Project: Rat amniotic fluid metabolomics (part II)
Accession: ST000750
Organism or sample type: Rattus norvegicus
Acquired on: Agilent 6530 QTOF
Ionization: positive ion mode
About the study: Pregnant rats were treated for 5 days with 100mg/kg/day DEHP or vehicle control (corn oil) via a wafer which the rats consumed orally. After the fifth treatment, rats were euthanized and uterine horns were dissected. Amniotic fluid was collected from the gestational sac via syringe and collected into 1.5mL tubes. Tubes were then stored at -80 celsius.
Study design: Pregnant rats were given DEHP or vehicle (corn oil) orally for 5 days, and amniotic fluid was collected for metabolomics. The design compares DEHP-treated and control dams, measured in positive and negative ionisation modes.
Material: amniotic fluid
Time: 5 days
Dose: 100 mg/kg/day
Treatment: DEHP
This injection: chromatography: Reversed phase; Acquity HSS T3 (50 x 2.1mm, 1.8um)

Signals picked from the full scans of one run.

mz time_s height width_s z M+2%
923.011 10 2.0e3 27 1 -
126.088 15 2.4e3 6 - -
130.006 19 2.4e3 10 - -
126.978 21 4.8e3 19 - -
130.003 25 2.2e3 6 - -
126.981 27 4.0e3 4 - -
184.986 27 2.0e3 5 - -
128.020 30 9.7e3 3 - -
68.983 30 6.7e3 3 - -
141.005 30 5.1e3 4 - -
99.979 30 2.8e3 4 - -
160.994 30 2.2e3 4 - -
198.939 30 2.0e3 3 - -
169.046 30 2.0e3 4 - -
213.961 30 1.8e3 2 - -
251.160 30 8.3e3 3 - -
114.987 30 8.0e3 3 1 -
265.016 30 7.9e3 3 - -
66.019 30 7.3e3 4 - -
142.033 30 5.7e3 2 - -
75.092 30 3.2e3 5 - -
266.017 30 2.6e3 3 - -
129.019 30 2.5e3 2 - -
156.014 30 2.4e3 3 - -
183.968 30 2.2e3 2 - -
72.081 31 7.8e3 6 1 -
268.947 31 3.7e3 3 - -
197.991 31 2.2e3 3 - -
115.087 31 9.3e3 2 - -
129.101 31 6.7e3 3 - -
70.065 31 2.4e3 4 - -
157.080 31 1.8e3 3 - -
64.016 32 9.4e3 2 - -
441.034 32 8.7e3 3 - -
237.070 32 8.2e3 2 - -
305.058 32 6.8e3 2 - -
473.143 32 5.5e3 3 - -
155.079 32 1.0e4 3 - -
340.933 32 9.6e3 3 1 -
476.908 32 8.3e3 3 - -
631.113 32 7.4e3 3 - -
544.896 32 7.2e3 2 - -
612.883 32 6.5e3 2 - -
563.126 32 6.2e3 4 - -
609.119 32 5.4e3 2 - -
699.097 32 5.2e3 2 - -
780.967 32 4.9e3 2 - -
156.076 32 3.7e3 4 - -
274.943 32 3.3e3 2 - -
510.022 32 2.8e3 2 - -
168.146 32 2.5e3 2 - -
511.017 32 2.3e3 2 - -
313.036 33 9.9e3 3 - -
106.950 33 4.8e3 2 - -
245.048 33 3.9e3 2 - -
381.024 33 2.9e3 2 - -
275.037 33 1.9e3 3 - -
343.028 33 6.3e3 3 - -
284.911 34 6.5e3 2 - -
541.133 34 3.9e3 2 - -
207.051 34 9.2e3 3 - -
573.241 34 7.6e3 3 - -
413.134 34 5.6e3 4 - -
663.221 34 5.4e3 3 - -
731.210 34 2.5e3 3 - -
138.906 35 7.4e3 3 - -
384.763 35 3.9e3 2 - -
380.770 35 3.4e3 2 - -
566.669 35 3.4e3 3 - -
448.755 35 3.4e3 2 - -
510.707 35 3.3e3 2 - -
200.040 35 2.8e3 5 - -
326.804 35 2.6e3 2 - -
500.680 35 2.5e3 2 - -
438.728 35 2.3e3 2 - -
506.716 35 2.0e3 2 - -
256.820 35 8.8e3 2 - -
196.865 35 8.2e3 2 - -
254.823 35 6.3e3 2 - -
382.766 35 5.7e3 2 - -
140.903 35 4.6e3 2 - -
258.817 35 3.7e3 2 - -
442.722 35 3.0e3 2 - -
568.669 35 2.6e3 2 - -
498.682 35 2.5e3 2 - -
314.779 35 2.5e3 2 - -
372.739 35 1.8e3 2 - -
198.862 36 7.9e3 2 - -
322.811 36 4.2e3 2 - -
890.550 37 2.6e3 4 - -
892.550 37 2.0e3 4 - -
494.825 38 1.0e4 2 - -
496.821 38 6.6e3 2 - -
372.718 38 6.3e3 2 - -
175.036 38 5.9e3 3 - -
314.756 38 5.8e3 2 - -
258.796 38 5.6e3 2 - -
214.815 38 2.0e3 2 - -
223.070 38 7.0e3 3 - -
114.046 38 5.4e3 3 - -
419.014 38 1.9e3 5 - -
176.019 39 1.0e4 2 - -
271.115 39 6.7e3 2 - -
145.027 39 2.7e3 3 - -
129.044 39 2.6e3 3 - -
375.128 39 4.9e3 3 - -
361.136 39 3.4e3 3 - -
354.056 39 2.4e3 2 - -
312.145 39 2.1e3 3 - -
139.036 40 9.8e3 2 - -
471.041 40 2.9e3 3 - -
173.020 40 2.5e3 2 - -
493.023 40 2.3e3 4 - -
656.189 40 1.9e3 3 - -
467.126 40 2.5e3 3 - -
305.197 41 3.5e3 2 - -
194.025 42 2.8e3 5 - -
292.193 42 3.0e3 3 - -
146.162 42 2.5e3 15 - -
376.054 43 7.1e3 3 1 -
138.996 43 2.2e3 4 - -
316.935 43 7.0e3 4 - -
129.014 43 6.5e3 3 - -
310.109 43 6.4e3 3 - -
198.033 43 6.2e3 3 - -
252.970 43 5.7e3 5 - -
494.966 43 4.6e3 3 - -
708.977 43 3.9e3 3 - -
923.005 43 3.3e3 4 1 -
147.023 43 3.1e3 4 - -
274.950 43 2.4e3 4 - -
131.083 43 2.0e3 2 - -
338.917 43 1.9e3 3 - -
552.929 43 1.9e3 3 - -
119.011 43 1.8e3 5 - -
189.130 44 9.3e3 4 - -
230.984 44 7.5e3 4 - -
665.014 44 6.1e3 2 1 -
169.088 44 5.4e3 10 - -
252.967 44 5.4e3 3 - -
686.997 44 5.1e3 2 - -
439.039 44 4.1e3 4 1 -
643.030 44 3.6e3 2 - -
901.004 44 3.3e3 2 - -
466.976 44 2.6e3 3 - -
730.962 44 2.5e3 3 - -
114.062 44 2.3e3 10 - -
318.946 44 2.3e3 3 - -
159.054 44 2.2e3 3 - -
205.061 44 2.0e3 4 - -
879.021 44 1.9e3 2 - -
156.074 44 7.5e3 11 - -
169.054 44 6.7e3 8 - -
74.057 45 3.6e3 12 - -
408.031 45 2.1e3 5 - -
241.028 45 1.9e3 4 - -
136.503 45 2.0e3 3 - -
284.018 46 3.4e3 5 - -
262.035 46 2.4e3 5 - -
125.983 46 1.0e4 4 - -
229.119 47 2.7e3 6 - -
76.995 47 2.1e3 4 - -
229.117 47 3.6e3 4 - -
251.981 48 2.4e3 3 - -
265.022 48 2.0e3 6 - -
128.066 48 1.9e3 6 - -
168.029 48 6.4e3 3 - -
174.036 48 2.5e3 2 - -
205.032 49 6.1e3 4 - -
167.091 49 3.8e3 4 - -
164.919 49 2.2e3 8 - -
146.082 49 2.1e3 6 - -
233.983 49 6.6e3 5 - -
170.018 49 5.3e3 7 - -
142.939 49 2.8e3 12 - -
128.033 49 2.0e3 4 - -
244.090 50 1.0e4 4 - -
113.033 50 2.9e3 4 - -
245.084 50 2.9e3 3 - -
104.144 50 2.8e3 5 - -
176.030 50 2.2e3 9 - -
295.064 50 2.1e3 3 - -
267.130 50 1.9e3 12 - -
151.166 50 1.8e3 7 - -
266.073 51 9.0e3 4 - -
219.096 51 4.7e3 7 - -
245.185 51 3.0e3 5 - -
129.517 51 2.7e3 5 - -
493.162 51 1.9e3 3 - -
286.030 51 1.9e3 4 - -
209.992 51 1.9e3 3 - -
382.999 51 1.8e3 3 - -
303.057 51 7.1e3 3 - -
325.040 51 6.0e3 3 - -
281.074 51 4.2e3 2 - -
267.063 51 4.0e3 4 - -
313.073 51 3.0e3 3 - -
173.089 51 3.0e3 3 - -
264.044 51 2.9e3 4 - -
345.047 51 2.6e3 3 - -
258.028 51 2.5e3 4 - -
363.018 51 1.8e3 4 - -
155.041 52 9.8e3 5 - -
162.051 52 7.7e3 7 1 -
247.128 52 5.1e3 4 - -
246.065 52 2.2e3 4 - -
285.078 52 1.9e3 3 - -
214.011 52 6.8e3 6 - -
217.066 52 6.5e3 8 - -
217.069 53 5.9e3 7 - -
115.051 53 3.3e3 7 - -
57.057 53 2.7e3 6 - -
235.999 53 2.0e3 4 - -
287.206 53 2.7e3 7 - -
193.033 53 2.0e3 7 - -
211.102 54 2.8e3 6 - -
190.995 54 2.1e3 5 - -
267.058 54 6.9e3 5 - -
248.064 54 6.8e3 6 - -
344.059 54 4.8e3 4 - -
186.105 54 3.9e3 4 - -
322.075 54 3.7e3 4 - -
205.119 54 2.2e3 5 - -
370.052 54 1.9e3 6 - -
477.169 55 9.8e3 3 1 -
475.154 55 8.3e3 3 1 -
405.173 55 3.9e3 3 1 -
74.023 55 3.4e3 5 - -
245.078 55 3.3e3 3 - -
139.050 55 2.4e3 5 - -
269.073 55 1.9e3 3 - -
128.105 55 6.2e3 4 - -
168.064 55 5.8e3 6 - -
84.079 55 4.5e3 5 - -
216.207 55 4.4e3 4 - -
386.120 55 4.3e3 6 - -
266.050 55 3.6e3 3 - -
113.044 55 3.1e3 3 - -
322.078 55 3.0e3 4 - -
173.042 56 7.4e3 5 - -
386.116 56 4.2e3 5 - -
196.069 56 2.7e3 4 - -
503.149 56 2.5e3 5 1 -
213.037 56 3.4e3 3 - -
128.069 56 2.8e3 27 - -
168.134 56 2.4e3 3 - -
188.101 56 2.3e3 5 - -
282.119 57 7.4e3 4 - -
288.118 57 5.9e3 4 - -
343.160 57 5.2e3 3 - -
198.035 57 2.9e3 3 - -
61.010 57 2.3e3 5 - -
550.154 57 1.8e3 4 - -
369.080 57 1.8e3 6 - -
305.097 57 8.5e3 3 - -
286.095 57 5.8e3 5 - -
189.132 57 5.3e3 9 - -
327.079 57 4.6e3 4 - -
148.049 57 4.6e3 4 - -
486.170 57 4.3e3 3 - -
220.034 57 4.1e3 4 - -
231.097 57 3.3e3 3 - -
302.118 57 2.8e3 5 - -
87.025 57 2.5e3 5 - -
278.036 57 2.4e3 6 - -
340.097 57 2.2e3 3 - -
299.108 58 5.0e3 4 - -
128.985 58 3.8e3 14 - -
363.153 58 2.4e3 6 - -
110.011 58 6.6e3 7 - -
219.018 58 6.4e3 6 - -
229.152 58 5.7e3 9 - -
262.127 58 5.2e3 4 - -
58.064 58 4.9e3 3 - -
170.012 59 8.8e3 8 - -
114.055 59 7.8e3 4 - -
176.029 59 3.1e3 2 - -
219.094 59 2.4e3 3 - -
370.151 59 2.3e3 3 - -
309.047 59 2.0e3 5 - -
230.988 59 5.3e3 4 - -
186.109 59 3.8e3 11 - -
429.027 59 3.3e3 3 - -
139.002 59 2.9e3 7 - -
211.116 59 2.7e3 3 - -
335.976 59 2.5e3 3 - -
604.083 59 2.4e3 4 1 -
185.984 59 2.1e3 7 - -
125.068 59 2.0e3 3 - -
210.060 59 2.0e3 4 - -
187.106 59 1.9e3 6 - -
250.043 59 1.9e3 4 - -
136.506 60 5.3e3 4 - -
190.141 60 4.8e3 4 - -
321.012 60 3.6e3 4 - -
161.010 60 3.5e3 3 - -
412.055 60 3.0e3 4 - -
346.123 60 2.9e3 5 - -
212.009 60 2.8e3 4 - -
423.010 60 2.6e3 3 - -
113.503 60 2.5e3 4 - -
272.007 60 2.2e3 5 - -
310.060 60 2.2e3 4 - -
307.024 60 2.0e3 4 - -
287.979 60 1.9e3 4 - -
266.032 60 1.8e3 10 - -
146.028 60 2.4e3 6 - -
167.013 60 1.9e3 11 - -
167.066 61 3.0e3 11 - -
295.065 61 9.8e3 4 1 -
143.030 61 3.7e3 6 - -
202.116 61 3.5e3 16 - -
198.073 61 3.3e3 5 - -
249.052 62 3.9e3 5 - -
174.035 62 3.1e3 9 - -
324.089 62 2.0e3 3 - -
80.048 62 1.8e3 4 - -
156.982 62 4.6e3 4 - -
247.013 62 3.7e3 3 - -
157.092 62 2.3e3 9 - -
101.021 62 2.3e3 4 - -
115.004 62 1.8e3 4 - -
331.131 63 5.7e3 7 1 -
86.059 63 4.2e3 9 - -
275.008 63 3.5e3 3 - -
162.997 63 3.5e3 3 - -
198.007 63 3.4e3 4 - -
338.055 63 2.6e3 5 - -
263.045 63 2.3e3 4 - -
90.501 63 2.9e3 4 - -
143.033 65 2.4e3 3 - -
220.105 65 2.0e3 4 - -
145.029 66 2.2e3 9 - -
91.018 67 8.6e3 5 - -
214.003 67 4.8e3 4 - -
189.134 67 4.3e3 20 - -
259.093 67 3.9e3 4 - -
168.015 67 3.7e3 9 - -
105.015 67 2.6e3 5 - -
281.080 67 2.2e3 6 - -
107.069 67 2.0e3 11 - -
125.528 67 1.9e3 5 - -
111.530 67 3.0e3 5 - -
135.011 67 2.4e3 2 - -
191.023 68 5.3e3 11 - -
145.035 68 2.4e3 6 - -
160.105 69 2.4e3 5 - -
226.053 70 2.5e3 5 - -
135.002 70 1.8e3 8 - -
114.055 71 4.8e3 5 - -
177.948 71 1.8e3 6 - -
90.054 71 4.3e3 5 - -
97.969 72 2.1e3 15 - -
169.056 72 2.6e3 12 - -
145.040 72 2.0e3 9 - -
317.997 73 2.2e3 10 - -
221.092 73 2.1e3 4 - -
174.991 74 3.3e3 5 - -
182.980 74 2.8e3 6 - -
401.100 74 2.0e3 6 - -
266.033 75 4.1e3 8 - -
220.036 75 3.6e3 14 - -
385.137 75 2.3e3 6 1 -
483.217 75 1.8e3 7 - -
228.084 75 9.3e3 6 - -
206.099 75 5.8e3 6 - -
499.069 75 4.6e3 6 1 11
220.034 75 4.2e3 5 1 -
317.992 75 2.3e3 8 - -
242.112 76 9.2e3 8 - -
228.082 76 8.7e3 4 - -
119.048 76 7.3e3 8 - -
363.152 76 4.6e3 6 - -
582.174 76 3.8e3 4 1 -
221.088 76 2.8e3 5 - -
167.011 76 1.8e3 12 - -
338.054 76 2.5e3 4 - -
213.122 77 3.2e3 34 - -
138.052 77 2.9e3 19 - -
156.981 77 2.5e3 5 - -
192.033 77 2.3e3 9 - -
188.126 77 2.1e3 9 - -
264.095 77 6.0e3 15 - -
267.057 77 6.0e3 8 - -
158.002 77 3.0e3 17 - -
90.502 77 2.1e3 4 - -
198.006 77 1.9e3 5 - -
127.035 77 1.8e3 12 - -
126.979 77 1.8e3 14 - -
113.035 78 8.1e3 4 - -
245.077 78 4.1e3 5 - -
162.529 78 2.7e3 7 - -
182.985 78 2.4e3 11 - -
171.064 79 3.1e3 6 - -
267.142 79 2.5e3 8 1 -
262.039 79 2.2e3 5 - -
128.071 81 1.9e3 4 - -
322.076 81 2.1e3 7 - -
201.568 82 2.5e3 8 - -
189.008 83 4.6e3 11 - -
